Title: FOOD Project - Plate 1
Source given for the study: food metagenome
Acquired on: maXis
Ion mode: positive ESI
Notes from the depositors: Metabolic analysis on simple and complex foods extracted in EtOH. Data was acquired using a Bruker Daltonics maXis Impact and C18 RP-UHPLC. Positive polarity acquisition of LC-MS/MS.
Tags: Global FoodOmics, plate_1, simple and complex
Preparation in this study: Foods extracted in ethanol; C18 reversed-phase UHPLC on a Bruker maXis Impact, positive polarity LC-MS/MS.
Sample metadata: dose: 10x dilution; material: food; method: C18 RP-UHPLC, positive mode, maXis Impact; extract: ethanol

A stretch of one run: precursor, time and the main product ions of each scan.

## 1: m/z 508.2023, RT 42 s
166.086=100.0 120.081=88.3 167.089=10.3 121.084=8.3 149.060=6.4

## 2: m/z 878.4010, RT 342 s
308.126=100.0 309.129=18.2 326.136=15.6

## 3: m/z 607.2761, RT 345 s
308.126=100.0 322.142=98.6 323.145=33.2 320.125=22.7 309.127=16.8 324.098=10.1 321.131=7.4 286.146=6.7 338.138=5.3 324.149=4.2

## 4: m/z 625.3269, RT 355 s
622.029=100.0 623.033=25.4 540.006=12.3 477.988=4.5

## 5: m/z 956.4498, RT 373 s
334.142=100.0 335.145=21.3 336.155=13.9 352.152=7.7

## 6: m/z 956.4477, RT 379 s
334.142=100.0 338.172=91.8 339.174=15.3 335.143=13.6 336.154=7.3

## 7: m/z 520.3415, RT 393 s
184.073=100.0 146.981=25.7 313.272=24.8 459.249=22.6 104.109=18.5 86.097=15.7 520.338=15.6 518.323=10.8 185.077=9.6 460.255=9.5 314.278=8.6 125.000=7.0 258.113=6.4

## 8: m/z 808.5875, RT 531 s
184.073=100.0 808.585=49.7 749.510=35.7 146.981=35.3 625.515=21.7 603.531=13.5 750.519=13.4 626.521=11.8 604.537=8.8 185.076=8.0 86.097=5.7 164.991=5.7

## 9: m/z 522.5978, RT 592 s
522.598=100.0 184.072=10.5 80.949=5.4 381.331=5.0 520.590=4.0

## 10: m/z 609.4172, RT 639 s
609.414=100.0 380.246=6.7 389.253=5.9

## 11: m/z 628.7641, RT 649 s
628.763=100.0 409.265=5.3 505.327=4.5

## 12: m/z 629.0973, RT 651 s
629.095=100.0 447.292=6.1 505.337=4.8 621.413=3.9 525.860=3.4 563.387=3.4 467.315=3.0 389.249=2.8

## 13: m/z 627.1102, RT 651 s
624.027=100.0 409.265=62.0 371.241=46.1 621.416=46.1 438.290=45.2 496.831=38.0 447.293=37.5 80.950=37.1 380.235=37.1 389.248=36.6 563.385=35.7 625.044=35.7

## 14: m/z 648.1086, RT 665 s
648.108=100.0 496.333=6.0 505.333=5.5 117.091=5.4 389.252=3.9 409.258=3.7 621.418=3.7 351.229=3.6 447.285=3.3 438.290=3.2

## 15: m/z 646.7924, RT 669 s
389.252=100.0 409.269=93.6 621.412=77.7 563.385=70.3 438.293=66.8 505.330=66.8 447.293=62.4 158.965=56.4 496.329=47.5 467.812=40.1 467.320=37.6

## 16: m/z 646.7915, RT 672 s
621.421=100.0 389.242=86.5 447.291=86.5 505.333=67.7 467.313=66.5 331.211=63.2 313.198=62.6 216.924=56.2 409.260=56.2 563.368=50.3

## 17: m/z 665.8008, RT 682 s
409.773=100.0 438.290=87.2 505.336=76.8 467.809=76.0 621.421=70.4 226.952=68.0 389.251=68.0

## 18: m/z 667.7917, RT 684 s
667.792=100.0 438.288=5.6 447.289=4.7 467.805=3.6 117.090=3.2 621.423=2.7 496.335=2.5 380.243=2.5 409.765=2.4 389.254=2.3 563.374=2.3 351.221=2.3 409.250=2.2

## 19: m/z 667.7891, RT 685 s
667.792=100.0 438.296=3.7 447.295=2.7 117.091=2.5 389.252=2.5 496.832=2.5 554.869=2.3 525.336=2.2 505.335=2.0 448.302=1.9 563.381=1.8 226.955=1.7

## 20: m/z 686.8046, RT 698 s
686.805=100.0 409.272=7.0 467.805=7.0 438.290=5.7 496.332=5.6

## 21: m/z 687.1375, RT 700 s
687.137=100.0 685.430=18.2

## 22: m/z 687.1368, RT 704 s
687.140=100.0 685.432=5.3 467.312=4.7 438.292=4.0 409.268=3.5 117.090=2.8 679.466=2.6 525.352=2.6 621.422=2.3 438.788=2.2 563.375=2.2 380.252=2.0 389.254=2.0 233.175=1.9 505.326=1.8 554.374=1.7

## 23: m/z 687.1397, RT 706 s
687.136=100.0 685.439=8.6 380.247=3.7 563.377=3.2 409.267=3.1 467.806=3.1 331.206=2.8 505.332=2.8 438.783=2.7 496.838=2.6 351.218=2.5 467.318=2.4 679.459=2.4 525.858=2.3 215.146=2.2 621.422=2.0

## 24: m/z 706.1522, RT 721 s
706.152=100.0 226.953=34.8 158.965=11.3 679.459=7.6 135.002=6.8 525.359=6.7 389.254=6.5 467.812=6.4 216.927=6.0 496.334=5.5 206.894=5.4
